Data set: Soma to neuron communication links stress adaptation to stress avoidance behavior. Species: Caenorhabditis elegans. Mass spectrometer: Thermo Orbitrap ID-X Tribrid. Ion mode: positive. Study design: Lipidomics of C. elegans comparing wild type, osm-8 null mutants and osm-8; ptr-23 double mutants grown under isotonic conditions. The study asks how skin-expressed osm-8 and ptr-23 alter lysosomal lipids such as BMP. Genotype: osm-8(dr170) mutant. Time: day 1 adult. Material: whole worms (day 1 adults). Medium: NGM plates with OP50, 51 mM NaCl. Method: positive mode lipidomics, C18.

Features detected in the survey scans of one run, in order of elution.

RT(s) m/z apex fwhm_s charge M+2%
656 471.220 1.0e5 8 - -
656 427.194 9.5e4 6 - -
656 381.188 9.4e4 20 - -
656 310.235 8.9e4 6 - -
656 416.337 8.8e4 338 - -
656 322.222 8.3e4 24 - -
658 1006.767 3.3e5 8 1 -
658 654.509 2.0e5 9 1 -
658 366.249 1.5e5 23 - -
658 414.270 1.4e5 23 - -
658 409.263 1.0e5 23 - -
658 313.201 9.4e4 332 - -
658 596.488 9.1e4 6 - -
658 457.241 9.1e4 12 - -
660 734.560 1.1e5 8 - -
660 659.528 9.3e4 6 - -
661 673.543 7.7e5 8 1 -
661 740.522 6.6e5 9 1 12
661 866.638 4.9e5 9 1 18
661 644.492 3.8e5 9 1 -
661 687.559 3.1e5 8 1 -
661 629.481 1.0e5 6 - -
663 825.575 1.5e5 9 - -
664 832.077 3.1e5 8 - -
664 907.690 1.9e5 9 1 -
664 858.540 1.9e5 9 1 -
664 924.568 1.7e5 9 1 -
664 921.705 1.6e5 8 - -
664 843.068 1.6e5 8 - -
664 937.699 1.3e5 6 - -
664 718.538 1.2e5 6 - -
666 766.538 6.8e5 9 1 -
666 820.534 4.9e5 9 1 -
666 820.544 3.1e5 11 1 -
666 821.537 2.3e5 11 - -
666 820.520 1.8e5 8 - -
666 1241.364 1.2e5 6 2 -
669 664.491 1.7e5 8 - -
672 793.571 2.7e5 12 - -
672 837.620 1.5e5 8 - -
672 482.493 1.3e5 6 - -
672 522.597 1.0e5 14 - -
672 443.225 9.0e4 35 - -
673 818.567 7.1e5 12 1 -
673 652.449 1.4e5 8 - -
673 607.392 1.4e5 6 - -
673 624.418 9.2e4 8 - -
673 796.535 8.5e4 9 - -
675 819.587 2.0e5 9 - -
676 728.523 8.7e5 11 1 11
676 816.622 4.2e5 9 1 -
676 854.638 3.5e5 9 1 -
676 774.504 2.5e5 11 1 -
678 717.590 4.8e5 9 1 -
678 742.536 8.9e4 8 - -
679 778.538 3.1e5 17 1 -
681 1474.084 1.4e5 11 1 -
681 888.569 9.4e4 8 - -
681 795.576 8.7e4 15 - -
682 680.525 3.1e5 14 1 -
682 804.623 2.7e5 9 1 -
682 871.690 1.3e5 9 - -
684 768.551 5.2e5 14 - -
687 834.600 4.6e5 15 1 19
687 712.488 1.3e5 17 - -
687 433.254 9.1e4 37 - -
688 466.462 1.6e5 6 - -
688 695.484 1.3e5 6 - -
690 777.576 1.1e5 12 - -
692 844.583 9.2e4 18 - -
693 758.627 1.7e5 8 - -
693 1486.084 9.9e4 8 1 -
695 769.559 2.9e5 9 2 -
695 845.674 2.0e5 11 1 -
695 796.527 1.5e5 9 1 -
695 862.555 1.3e5 9 1 -
695 875.684 1.1e5 9 - -
695 1159.833 1.1e5 6 - -
695 859.690 1.0e5 9 - -
695 969.675 9.4e4 8 - -
696 789.574 1.5e5 9 - -
696 781.052 1.5e5 9 - -
698 1498.084 1.3e5 6 1 -
699 776.579 1.0e5 18 - -
699 762.504 9.4e4 9 - -
701 751.619 6.1e5 8 1 -
701 792.574 1.8e5 20 1 -
702 538.322 9.7e4 9 - -
704 818.566 4.8e5 9 1 -
704 690.507 3.8e5 8 - -
704 720.554 2.6e5 9 1 -
704 433.477 1.5e5 8 - -
705 547.399 4.2e5 8 1 -
705 854.638 2.6e5 6 1 -
705 469.498 2.3e5 8 - -
707 753.649 4.7e5 12 1 -
707 658.598 1.9e5 9 - -
707 732.553 8.8e4 20 - -
707 894.607 8.8e4 14 - -
708 613.540 7.0e5 9 1 -
708 791.569 2.6e5 11 - -
708 630.568 1.9e5 8 1 -
708 858.602 1.2e5 12 - -
708 1367.151 1.1e5 6 - -
710 764.604 7.4e5 11 2 -
710 754.572 6.7e5 8 1 -
710 1499.175 2.6e5 11 - -
710 396.284 1.1e5 11 - -
711 753.555 4.7e5 11 1 -
711 1140.906 4.5e5 9 2 -
711 854.733 2.7e5 11 1 -
711 764.101 1.6e5 9 - -
711 782.573 1.3e5 9 - -
711 753.056 1.3e5 9 - -
711 866.638 1.2e5 11 1 -
711 1140.405 1.1e5 8 - -
713 751.601 3.6e5 11 - -
713 840.718 3.2e5 12 1 -
713 776.096 2.8e5 11 - -
713 830.568 2.3e5 12 1 -
713 1151.897 2.3e5 9 2 -
713 753.683 2.1e5 11 - -
713 870.728 2.0e5 12 - -
713 857.598 1.7e5 14 - -
713 1158.375 1.1e5 9 2 -
713 283.190 8.6e4 359 - -
714 754.538 6.6e5 11 1 -
714 680.525 3.7e5 9 1 -
714 810.660 3.2e5 11 - -
716 786.592 6.0e5 17 - -
716 806.567 2.3e5 12 - -
716 842.638 1.6e5 14 1 -
717 582.473 4.4e5 8 1 -
717 999.685 1.5e5 9 - -
717 1469.129 1.5e5 12 1 -
717 630.509 1.1e5 9 1 -
717 804.623 9.1e4 8 - -
719 728.522 5.9e5 9 1 -
719 522.488 2.8e5 8 1 -
719 738.505 1.4e5 9 - -
719 807.589 1.1e5 8 - -
720 678.507 6.4e5 9 1 -
722 832.582 7.9e5 12 1 15
722 868.653 4.8e5 11 1 17
722 830.638 2.7e5 14 1 -
722 271.190 9.9e4 132 - -
722 779.627 9.9e4 9 - -
723 880.654 4.8e5 11 1 18
723 764.520 2.1e5 11 1 -
723 556.442 1.2e5 177 - -
725 819.587 2.3e5 9 - -
727 704.522 7.9e5 11 1 10
728 524.504 1.9e5 9 - -
728 407.247 1.3e5 126 - -
728 645.476 1.3e5 9 2 -
728 780.590 1.2e5 9 1 -
728 377.229 9.0e4 24 - -
728 1289.946 8.8e4 8 1 -
728 580.493 8.3e4 12 - -
730 766.539 2.0e5 9 1 -
730 443.309 1.5e5 9 - -
730 362.254 1.4e5 23 - -
730 374.290 1.1e5 23 - -
731 796.586 8.2e5 11 1 -
731 368.228 1.5e5 23 - -
731 323.146 1.1e5 73 - -
731 536.343 9.1e4 23 - -
731 480.317 8.5e4 24 - -
733 334.222 3.7e5 26 1 -
733 352.233 3.3e5 24 - -
733 567.911 1.4e5 6 2 -
733 329.157 1.3e5 20 - -
733 327.141 1.2e5 26 - -
733 1134.814 1.1e5 9 1 -
733 397.183 1.0e5 18 - -
733 426.270 8.5e4 23 - -
734 421.263 1.0e5 131 - -
734 386.290 9.9e4 134 - -
734 441.210 8.3e4 18 - -
736 466.462 5.5e5 9 1 -
736 768.551 4.9e5 9 1 -
736 344.243 1.6e5 139 - -
736 436.290 9.6e4 23 - -
737 738.504 2.4e5 9 1 -
739 834.601 3.9e5 9 1 -
739 804.623 2.1e5 9 1 -
740 1488.099 5.4e5 9 1 49
740 803.591 2.2e5 12 1 -
740 281.247 8.7e4 134 - -
742 668.618 3.0e5 11 1 -
742 810.542 2.2e5 9 1 31
742 889.701 1.8e5 8 1 -
742 1169.365 1.7e5 8 2 -
742 876.570 1.6e5 11 1 -
742 873.706 1.5e5 11 1 -
742 777.575 1.4e5 14 - -
742 785.081 1.1e5 8 - -
742 811.667 9.2e4 8 - -
743 783.576 4.6e5 8 2 -
743 772.644 2.8e5 8 - -
743 795.068 2.4e5 11 - -
743 1180.356 1.1e5 8 2 -
743 600.468 1.1e5 210 - -
745 630.567 7.3e5 8 1 9
745 772.621 5.3e5 12 - -
745 483.477 3.1e5 8 1 -
745 806.589 2.5e5 9 1 -
745 859.689 2.1e5 15 1 -
745 635.522 1.8e5 8 - -
746 658.598 2.6e5 8 1 -
746 269.139 1.2e5 122 - -
746 767.630 8.6e4 6 - -
748 836.616 5.3e5 12 1 16
748 736.528 2.6e5 8 1 -
748 786.643 8.4e4 8 - -
749 776.519 8.8e4 11 - -
751 656.525 3.1e5 12 1 -
751 396.420 2.4e5 9 - -
751 792.554 1.7e5 9 - -
754 788.520 6.0e5 11 1 -
754 1000.564 3.3e5 14 1 41
754 1041.590 2.0e5 15 1 42
754 1477.098 1.1e5 6 - -
754 882.606 9.1e4 12 - -
754 490.265 9.1e4 137 - -
755 734.569 5.6e5 9 1 -
755 710.559 1.2e5 8 - -
755 733.548 1.1e5 9 - -
755 367.173 9.3e4 134 - -
755 313.164 9.0e4 136 - -
757 806.606 6.7e5 9 1 17
757 364.233 5.1e5 46 - -
757 1028.595 3.4e5 15 1 41
757 497.529 1.1e5 8 - -
757 433.254 1.0e5 44 - -
757 1070.643 9.8e4 12 1 -
757 400.233 9.6e4 131 - -
758 781.616 1.8e5 9 - -
758 759.634 1.6e5 8 - -
758 618.509 1.6e5 9 1 -
758 731.606 1.0e5 11 - -
760 538.322 9.4e4 101 - -
760 417.259 8.9e4 101 - -
760 645.476 8.5e4 6 - -
762 844.582 8.3e5 9 1 16
762 880.654 2.2e5 9 1 -
762 764.520 1.1e5 8 - -
762 414.285 1.0e5 105 - -
763 704.522 8.6e5 12 1 -
763 726.504 8.4e4 9 - -
763 532.348 8.3e4 104 - -
765 769.557 3.8e5 11 1 -
765 790.531 1.2e5 17 - -
765 488.285 9.5e4 131 - -
765 763.632 9.1e4 9 - -
766 304.212 1.5e5 134 - -
766 472.327 1.0e5 47 - -
766 548.343 9.8e4 75 - -
766 381.188 9.4e4 38 - -
766 576.374 8.6e4 119 - -
768 780.554 6.6e5 11 1 -
768 406.243 6.0e5 102 - -
768 446.275 2.2e5 134 - -
768 504.317 1.7e5 43 - -
768 362.254 1.4e5 104 - -
768 434.311 1.2e5 108 - -
768 370.259 9.9e4 134 - -
768 377.228 9.5e4 38 - -
768 496.312 8.8e4 104 - -
768 477.280 8.5e4 102 - -
769 836.616 2.8e5 12 - -
769 376.269 1.6e5 43 - -
769 482.296 1.4e5 40 - -
769 816.575 9.2e4 8 - -
769 764.580 9.1e4 17 - -
771 833.602 4.3e5 11 1 18
771 807.586 2.3e5 11 1 -
771 450.306 1.9e5 43 - -
771 861.633 1.4e5 14 - -
771 838.556 1.1e5 9 - -
771 848.616 1.1e5 8 - -
771 436.290 9.8e4 40 - -
772 306.191 3.2e5 131 - -
772 352.233 3.1e5 41 - -
772 752.520 1.9e5 11 1 -
772 405.268 1.2e5 44 - -
772 426.270 1.1e5 38 - -
772 383.168 1.1e5 101 - -
772 409.263 9.7e4 38 - -
772 377.236 9.6e4 43 - -
772 832.582 9.1e4 11 - -
772 271.115 9.1e4 44 - -
772 267.120 8.5e4 41 - -
772 433.299 8.2e4 64 - -
774 346.222 5.6e5 136 - -
774 692.522 3.9e5 9 1 -
774 422.275 2.4e5 43 1 -
774 651.554 2.4e5 8 1 -
774 388.233 2.2e5 136 - -
774 758.569 2.1e5 14 1 -
774 646.598 2.0e5 8 1 -
774 466.301 1.8e5 37 - -
774 424.254 1.6e5 47 - -
774 449.294 1.1e5 128 - -
774 308.207 1.1e5 73 - -
774 674.630 1.0e5 6 - -
774 460.327 1.0e5 70 - -
774 365.237 9.9e4 75 - -
774 316.248 9.2e4 132 - -
774 629.571 8.9e4 6 - -
775 332.207 3.2e5 104 - -
775 775.595 2.6e5 14 1 -
775 478.301 2.4e5 40 1 -
775 497.529 2.3e5 8 - -
775 290.196 2.2e5 107 - -
775 517.903 1.0e5 8 2 -
775 345.152 8.4e4 34 - -
777 408.259 4.8e5 40 - -
777 404.264 4.2e5 107 - -
777 432.295 2.7e5 107 - -
777 506.332 2.0e5 41 - -
777 1034.798 1.9e5 11 1 -
777 368.228 1.6e5 40 - -
777 329.157 1.4e5 43 - -
777 774.682 1.4e5 8 - -
777 366.249 1.3e5 41 - -
777 410.275 1.3e5 38 - -
777 776.520 1.0e5 8 - -
777 474.342 1.0e5 104 - -
777 464.322 1.0e5 75 - -
777 480.317 9.8e4 94 - -
777 443.225 8.7e4 126 - -
778 380.228 3.3e5 131 - -
778 792.590 3.0e5 11 1 -
778 803.591 2.2e5 8 1 -
778 358.222 1.8e5 110 - -
778 738.543 1.4e5 8 - -
778 786.564 1.3e5 9 - -
778 808.546 9.2e4 6 - -
778 465.289 8.4e4 41 - -
780 761.616 5.7e5 11 1 10
780 406.280 2.2e5 43 - -
780 534.327 1.3e5 38 - -
780 831.622 1.0e5 9 - -
780 346.259 1.0e5 70 - -
780 337.274 9.0e4 18 - -
781 734.569 7.5e5 9 1 12
781 726.504 2.7e5 9 1 -
783 798.551 1.2e5 11 - -
783 538.519 8.9e4 8 - -
784 856.653 8.3e5 9 1 17
784 1464.100 1.1e5 8 1 -
784 273.133 9.1e4 277 - -
786 752.520 3.1e5 12 1 -
786 1490.116 2.4e5 8 1 54
786 1460.069 1.1e5 6 - -
786 760.630 9.4e4 12 - -
787 818.638 7.7e5 9 1 14
787 682.540 2.3e5 18 1 -
787 791.590 1.5e5 11 - -
789 822.600 4.2e5 11 1 -
789 786.553 2.8e5 9 1 -
789 605.550 2.6e5 12 1 -
789 777.564 2.3e5 11 1 -
789 799.547 1.9e5 12 1 -
789 760.548 1.1e5 9 - -
789 293.175 9.2e4 24 - -
789 424.363 8.5e4 169 - -
790 903.715 1.1e5 6 - -
790 822.622 1.1e5 9 - -
790 890.585 1.0e5 11 - -
790 824.558 9.8e4 11 - -
790 887.720 8.6e4 8 - -
792 786.648 2.6e5 11 - -
792 786.638 2.0e5 9 - -
792 873.706 1.3e5 9 1 -
792 798.093 1.1e5 6 - -
792 486.343 8.7e4 122 - -
795 355.284 8.9e4 65 - -
795 548.306 8.4e4 101 - -
798 360.238 3.1e5 107 1 -
798 764.520 1.1e5 6 - -
800 692.522 3.1e5 11 1 -
800 374.254 2.5e5 101 - -
800 768.553 9.6e4 11 - -
800 414.249 8.6e4 181 - -
800 393.268 8.3e4 132 - -
800 289.165 8.3e4 132 - -
801 726.543 1.8e5 9 1 -
803 793.643 5.7e5 11 1 14
803 776.580 1.4e5 8 - -
803 391.252 1.0e5 101 - -
803 369.188 9.6e4 58 - -
804 402.249 2.3e5 137 - -
804 372.238 1.6e5 59 - -
804 518.332 1.3e5 102 - -
804 492.316 1.2e5 52 - -
804 430.316 1.2e5 58 - -
804 425.215 9.4e4 56 - -
804 400.342 8.5e4 99 - -
